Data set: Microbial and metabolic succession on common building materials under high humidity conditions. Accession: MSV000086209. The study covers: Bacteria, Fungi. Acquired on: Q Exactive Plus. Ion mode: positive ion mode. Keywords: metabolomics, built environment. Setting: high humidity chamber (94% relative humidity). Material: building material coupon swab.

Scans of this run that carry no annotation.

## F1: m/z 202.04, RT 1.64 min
s (>25%) | 175.0837 / 85.0152 / 103.0259 / 129.0417
m (5-25%) | 131.0576 / 75.0278 / 84.9613 / 67.0046 / 56.9665 / 89.9678 / 81.1058 / 195.8220 / 190.0771 / 104.0514 / 64.9305 / 113.8669 / 115.0433 / 64.0461

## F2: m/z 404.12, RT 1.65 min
s (>25%) | 149.0469 / 151.0262 / 150.0467 / 361.2435 / 360.2422
m (5-25%) | 151.0437 / 152.0262 / 167.0581 / 169.0376 / 362.2406 / 168.0583
w (<5%) | 153.0235 / 113.8733 / 312.2498 / 193.7858 / 89.9738 / 72.8783 / 73.9307

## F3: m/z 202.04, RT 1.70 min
s (>25%) | 85.0152 / 175.0833 / 103.0256 / 129.0415
m (5-25%) | 131.0571 / 56.9663 / 75.0276 / 84.9615 / 147.0516 / 157.0729 / 86.9943
w (<5%) | 81.0999

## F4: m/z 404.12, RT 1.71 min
s (>25%) | 149.0470 / 151.0262 / 150.0468 / 361.2422 / 360.2426
m (5-25%) | 152.0266 / 151.0441 / 362.2407 / 167.0573 / 153.0234
w (<5%) | 223.9269 / 72.8776 / 139.8280 / 112.0992 / 77.0707 / 73.0655

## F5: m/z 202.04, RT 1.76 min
s (>25%) | 85.0153 / 175.0838 / 103.0259 / 129.0416
m (5-25%) | 84.9614 / 131.0573 / 75.0277 / 157.0734 / 89.9766 / 175.0342
w (<5%) | 64.9376 / 192.9885 / 72.8803 / 144.0679 / 65.0138

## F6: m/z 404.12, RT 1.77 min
s (>25%) | 149.0468 / 151.0261 / 360.2411 / 150.0468 / 361.2432
m (5-25%) | 151.0432 / 167.0578 / 362.2419 / 152.0267 / 153.0232
w (<5%) | 169.0368 / 75.0276 / 73.0482 / 153.0025 / 104.9106 / 134.1081 / 72.8799 / 54.0680

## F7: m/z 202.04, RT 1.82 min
s (>25%) | 85.0152 / 175.0836 / 103.0259 / 129.0415
m (5-25%) | 131.0574 / 84.9614 / 75.0276 / 157.0723 / 56.9663
w (<5%) | 86.9943 / 176.0276 / 82.9598 / 147.0524 / 89.9723

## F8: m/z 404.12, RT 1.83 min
s (>25%) | 149.0467 / 151.0258 / 150.0468 / 361.2435
m (5-25%) | 360.2417 / 151.0442 / 153.0231 / 167.0579 / 152.0269
w (<5%) | 89.9740 / 352.4067 / 351.3720 / 292.8607 / 169.0361 / 68.0428 / 221.2368 / 156.0117 / 86.0393 / 135.0608 / 66.0188 / 80.0625

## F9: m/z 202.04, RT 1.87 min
s (>25%) | 85.0152 / 175.0836 / 103.0257 / 129.0414 / 84.9615
m (5-25%) | 131.0574 / 75.0277 / 56.9663 / 108.0467 / 157.0726 / 175.0347
w (<5%) | 89.9731 / 92.0613 / 118.9102 / 87.9067

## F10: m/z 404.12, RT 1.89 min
s (>25%) | 149.0468 / 151.0261 / 361.2433 / 360.2412 / 150.0467
m (5-25%) | 151.0438 / 152.0258 / 167.0576 / 362.2405 / 169.0368 / 153.0225
w (<5%) | 168.0576 / 90.9784 / 170.0367 / 75.0278 / 73.0485 / 169.0542 / 166.0732 / 171.0332 / 220.9366 / 192.0535 / 288.9246 / 57.0713

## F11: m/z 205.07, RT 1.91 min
s (>25%) | 90.9784
m (5-25%) | 85.0301 / 87.0127 / 84.9615 / 131.0390 / 105.0232 / 86.0158 / 177.0812 / 113.8755
w (<5%) | 131.0206 / 149.0247 / 85.0151 / 125.9531 / 175.1899 / 74.0225

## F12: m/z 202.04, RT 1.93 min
s (>25%) | 85.0152 / 175.0835 / 108.0461 / 103.0258 / 129.0418
m (5-25%) | 84.9613 / 75.0276 / 144.0666 / 131.0564 / 157.0736 / 113.8733 / 64.9489 / 80.0717 / 195.1969 / 80.0510 / 163.1083 / 57.0242 / 64.9450 / 72.8764 / 52.9393

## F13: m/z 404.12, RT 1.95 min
s (>25%) | 149.0468 / 360.2420 / 151.0260 / 361.2430
m (5-25%) | 150.0463 / 151.0430 / 152.0257 / 362.2408 / 167.0582 / 169.0371 / 153.0233
w (<5%) | 90.9782 / 170.0368 / 220.9369 / 75.0277 / 300.3729 / 334.8312 / 267.2818 / 133.0154 / 352.8375 / 76.9514 / 115.9948 / 72.8804

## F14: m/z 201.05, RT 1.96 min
s (>25%) | 108.0462
m (5-25%) | 84.9614 / 75.0276 / 168.1048 / 80.0512 / 156.0823 / 141.8234 / 93.0590 / 70.0023 / 56.9663

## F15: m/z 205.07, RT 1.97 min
s (>25%) | 90.9783 / 85.0301
m (5-25%) | 87.0125 / 149.0252 / 105.0230 / 84.9614 / 72.0883
w (<5%) | 177.0821 / 202.0505 / 131.0209 / 86.0000 / 60.0821 / 113.8752 / 131.0393 / 82.1098 / 56.9664 / 112.1456 / 104.0269

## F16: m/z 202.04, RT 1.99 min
s (>25%) | 85.0151 / 175.0838 / 129.0412 / 108.0464 / 103.0255 / 75.0276
m (5-25%) | 84.9613 / 131.0574 / 56.9662 / 86.0982 / 144.0676 / 98.0619 / 157.0723 / 86.9943 / 93.0379 / 113.8723
w (<5%) | 169.9406 / 80.0511 / 196.1262 / 113.0806 / 72.8799

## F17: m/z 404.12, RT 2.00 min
s (>25%) | 149.0468 / 360.2408 / 151.0263 / 361.2431 / 150.0469
m (5-25%) | 151.0430 / 362.2406 / 167.0579 / 152.0270 / 153.0233
w (<5%) | 169.0373 / 75.0279 / 167.0445 / 183.9211 / 89.9684 / 73.0483 / 63.9915

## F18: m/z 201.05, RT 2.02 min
s (>25%) | 75.0277 / 108.0460 / 56.9662 / 84.9613 / 86.9944
m (5-25%) | 93.0384 / 57.0714 / 80.0511 / 105.0050 / 83.0509 / 88.0771 / 169.0365 / 81.0719 / 93.0937 / 131.0478 / 132.9051 / 55.0557 / 67.0556 / 95.0873 / 68.9835 / 141.1685 / 77.8726

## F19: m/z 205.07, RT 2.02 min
s (>25%) | 85.0301 / 87.0127 / 177.0806 / 90.9784 / 149.0251 / 84.9613 / 176.0861 / 85.0151 / 86.0160 / 105.0233 / 187.0837 / 131.0209 / 131.0390 / 104.0269 / 103.0257 / 56.9662
m (5-25%) | 130.0427 / 133.0546 / 173.0316 / 98.9770 / 57.0713 / 72.8777 / 173.0678 / 60.0822 / 89.9709 / 177.0495 / 68.9837

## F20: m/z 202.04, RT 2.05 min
s (>25%) | 85.0151 / 175.0835 / 103.0257 / 129.0414 / 75.0277
m (5-25%) | 84.9613 / 131.0569 / 56.9663 / 157.0724 / 144.0676 / 147.0520 / 93.0383 / 86.0980 / 101.0101 / 67.0043 / 98.0617 / 86.9943
w (<5%) | 143.0213 / 108.0461 / 68.9836 / 98.9771 / 161.0135 / 58.9993 / 148.9965 / 99.0304 / 117.0413 / 139.0083 / 82.9993 / 130.9851 / 57.0713 / 157.0205 / 89.9729 / 127.0259 / 169.0375 / 115.0263 / 70.0667

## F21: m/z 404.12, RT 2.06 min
s (>25%) | 149.0468 / 151.0260 / 150.0463 / 361.2433
m (5-25%) | 360.2413 / 152.0256 / 151.0431 / 362.2428 / 167.0577 / 153.0228
w (<5%) | 73.0485 / 169.0373 / 89.9744 / 280.1173 / 249.8075 / 166.0737 / 75.0280 / 113.8753 / 168.0588 / 180.8704 / 136.9730 / 68.0329

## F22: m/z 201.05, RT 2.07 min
s (>25%) | 98.9772 / 56.9664
m (5-25%) | 158.9984 / 85.0301 / 75.0277 / 110.9773 / 69.0353 / 97.0303 / 73.0301 / 81.0352 / 84.9615
w (<5%) | 124.9927 / 61.0300 / 182.9993 / 170.9989 / 128.9877 / 116.9877 / 130.9859 / 55.0194 / 57.0351 / 161.0831 / 160.0019 / 67.0557 / 57.0715 / 128.1559 / 140.0294

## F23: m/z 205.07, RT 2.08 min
s (>25%) | 98.9771 / 84.9615 / 87.0127 / 149.0254 / 86.0161 / 177.0818 / 85.0152 / 176.0852 / 56.9663 / 131.0214
m (5-25%) | 105.0233 / 144.9831 / 85.0301 / 187.0828 / 133.0548 / 57.0714 / 131.0397 / 114.0121 / 162.0911 / 68.9839 / 127.0080 / 104.0264 / 115.0079 / 103.0258 / 72.8781 / 145.0188

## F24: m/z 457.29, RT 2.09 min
s (>25%) | 75.0277 / 70.0667
m (5-25%) | 149.0470 / 60.0822 / 85.0301 / 84.0823 / 86.0985 / 98.9773 / 56.9661 / 113.8703 / 266.7251 / 206.1172 / 164.0627 / 89.9769 / 89.0435 / 341.7081 / 76.0272 / 301.0078 / 78.8914

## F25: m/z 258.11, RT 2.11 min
s (>25%) | 149.0468 / 104.1087 / 56.9664 / 73.0485
m (5-25%) | 86.0982 / 75.0278 / 258.1130 / 125.0017 / 167.0576 / 84.9613 / 98.9769 / 150.0464 / 85.0302 / 57.0713 / 97.0304 / 60.0823 / 184.0761 / 143.0206 / 240.1672 / 73.0301 / 171.0648
w (<5%) | 151.0277 / 69.0350 / 110.9771 / 173.0508 / 133.0186 / 58.9992 / 224.1895 / 233.0719 / 175.0840 / 198.9790 / 114.0417 / 191.0616 / 70.0668 / 91.0591 / 242.2001

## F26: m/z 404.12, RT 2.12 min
s (>25%) | 149.0468 / 361.2430 / 150.0465 / 151.0264 / 360.2420
m (5-25%) | 151.0439 / 362.2421 / 167.0580 / 152.0263
w (<5%) | 351.0687 / 169.0373 / 301.9794 / 280.9275 / 127.0438

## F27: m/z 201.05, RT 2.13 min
s (>25%) | 98.9772 / 158.9993 / 85.0301
m (5-25%) | 110.9771 / 56.9663 / 69.0351 / 97.0302 / 73.0300
w (<5%) | 72.8788 / 89.9707 / 126.9537 / 128.9875 / 86.0128 / 77.9632

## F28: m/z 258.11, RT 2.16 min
s (>25%) | 104.1087 / 149.0467
m (5-25%) | 125.0015 / 86.0981 / 258.1126 / 60.0823 / 56.9663 / 98.9771 / 85.0300 / 75.0278 / 184.0756 / 73.0483
w (<5%) | 69.0351 / 143.0208 / 97.0302 / 171.0649 / 73.0300 / 167.0576 / 84.9612 / 105.1122 / 110.9771 / 57.0713 / 150.0472 / 175.0838 / 158.9987 / 233.0723 / 173.0510 / 85.0151 / 118.0880 / 98.9858 / 70.0666 / 81.0350 / 116.0723 / 155.0210 / 140.0702 / 191.0614

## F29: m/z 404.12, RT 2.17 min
s (>25%) | 149.0468 / 151.0261 / 150.0466 / 360.2406 / 361.2431
m (5-25%) | 151.0429 / 152.0266 / 167.0579 / 153.0231 / 362.2405 / 169.0368
w (<5%) | 72.8794 / 231.0021 / 184.0390 / 189.7869 / 246.9648 / 169.0533 / 126.8417

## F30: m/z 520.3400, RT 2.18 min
s (>25%) | 149.0466 / 75.0276 / 98.9769 / 73.0484 / 158.9990
m (5-25%) | 84.0826 / 167.0577 / 150.0475 / 93.0383 / 306.3191 / 85.0300 / 328.2715 / 56.9663 / 69.0351 / 356.9391 / 461.8867 / 480.9104 / 151.0423 / 97.0301 / 70.0668 / 306.8101 / 74.0980 / 347.1559 / 377.8397 / 219.0186 / 141.8203 / 151.0273 / 113.8736

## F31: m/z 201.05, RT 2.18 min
s (>25%) | 98.9770 / 158.9983 / 85.0301
m (5-25%) | 56.9663 / 73.0300 / 97.0301 / 110.9769 / 69.0351 / 124.9931 / 81.0351 / 170.9984 / 61.0299 / 57.0350 / 182.9989
w (<5%) | 99.9803 / 116.9875 / 127.0411 / 84.9612 / 128.9877 / 140.9878 / 86.0336 / 160.0023 / 109.0298 / 75.0274 / 87.0459 / 102.9707 / 101.0087 / 143.0213 / 136.9933 / 143.0033 / 113.8697 / 99.0457 / 71.0509 / 101.0251

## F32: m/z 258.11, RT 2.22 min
s (>25%) | 104.1088
m (5-25%) | 125.0012 / 86.0981 / 258.1134 / 60.0823 / 184.0760 / 149.0470
w (<5%) | 56.9663 / 98.9770 / 219.8493 / 89.9770 / 175.0855 / 85.0299 / 166.0028 / 143.0202 / 233.0366 / 69.0350 / 62.9399 / 57.0843

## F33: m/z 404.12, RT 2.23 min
s (>25%) | 149.0467 / 151.0259 / 150.0469
m (5-25%) | 361.2425 / 360.2409 / 151.0430 / 167.0574 / 152.0262 / 362.2415 / 153.0236 / 169.0379
w (<5%) | 168.0584 / 73.0486 / 325.0477 / 178.0807 / 113.8753 / 210.0722 / 165.8817 / 75.0274 / 89.9757 / 72.8775 / 93.1177 / 104.1171 / 115.9189 / 54.0315

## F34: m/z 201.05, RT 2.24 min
s (>25%) | 98.9771 / 158.9983 / 85.0300
m (5-25%) | 69.0351 / 97.0300 / 110.9772 / 73.0300 / 56.9662
w (<5%) | 57.0349 / 170.9986 / 61.0300 / 81.0352 / 87.0456 / 113.8707 / 124.9931 / 195.8933 / 182.9996 / 79.9512

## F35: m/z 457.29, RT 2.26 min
s (>25%) | 75.0277 / 70.0667 / 85.0300
m (5-25%) | 97.0302 / 93.0382 / 69.0351 / 98.9770 / 110.9768 / 113.8747 / 56.9663 / 84.0825 / 86.0986 / 132.9601 / 159.8477 / 116.0722 / 77.0246 / 127.0409 / 81.0351 / 163.8520 / 143.0206 / 170.1734 / 344.6735 / 102.1152 / 76.0271 / 73.0300

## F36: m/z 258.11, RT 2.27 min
s (>25%) | 104.1087
m (5-25%) | 86.0980 / 125.0016 / 258.1130 / 60.0824 / 184.0758
w (<5%) | 97.0299 / 85.0300 / 69.0351 / 149.0469 / 143.0207 / 98.9769 / 98.9860 / 113.8690 / 71.0743 / 57.0714

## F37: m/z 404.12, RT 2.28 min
s (>25%) | 149.0467 / 151.0260 / 360.2407 / 361.2432 / 150.0468
m (5-25%) | 151.0435 / 152.0254 / 362.2414 / 167.0576
w (<5%) | 153.0228 / 169.0371 / 113.8726 / 168.0565 / 73.0485 / 139.8837 / 89.9733 / 311.9704 / 352.0099 / 269.2014 / 194.1259 / 106.8617 / 72.8786

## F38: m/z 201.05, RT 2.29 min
s (>25%) | 98.9772 / 158.9986
m (5-25%) | 85.0302 / 69.0352 / 56.9663 / 97.0303 / 110.9772 / 73.0302 / 81.0353 / 61.0300 / 124.9932 / 182.9998 / 170.9993
w (<5%) | 57.0351 / 127.0411 / 140.9881 / 143.0041 / 83.0511 / 128.9883 / 160.0018 / 87.0456 / 72.8814 / 55.0193 / 89.9782 / 99.9808 / 84.9619 / 116.9878 / 99.0456 / 167.0211 / 78.9764 / 53.9554

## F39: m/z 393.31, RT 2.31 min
s (>25%) | 85.0302 / 98.9771 / 149.0467 / 75.0278 / 97.0302 / 69.0351 / 158.9986
m (5-25%) | 73.0300 / 70.0668 / 127.0410 / 81.0351 / 182.9654 / 110.9774 / 143.0214 / 149.0260 / 57.0350 / 151.0267 / 61.0299 / 56.9663 / 360.2421 / 124.9592 / 170.9991 / 201.0098 / 124.9932 / 155.0212 / 184.9625 / 99.0456 / 206.9659 / 219.0209 / 128.9554
w (<5%) | 145.0518 / 150.0461 / 86.0979 / 109.0303 / 347.1000 / 137.0612

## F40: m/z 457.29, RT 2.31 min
s (>25%) | 75.0277 / 85.0303 / 70.0667 / 98.9771
m (5-25%) | 56.9663 / 97.0302 / 93.0385 / 69.0350 / 86.0981 / 149.0464 / 170.9992 / 77.0248 / 130.9861 / 143.0200 / 110.9767 / 158.9986 / 113.8744
w (<5%) | 57.0349 / 229.1577 / 155.0203 / 127.0412 / 148.9961 / 261.0317 / 182.9991 / 84.0462 / 270.0790 / 61.0299 / 219.2316 / 109.0302 / 84.0824 / 67.0556 / 76.0273 / 153.9818 / 218.0570 / 200.7979
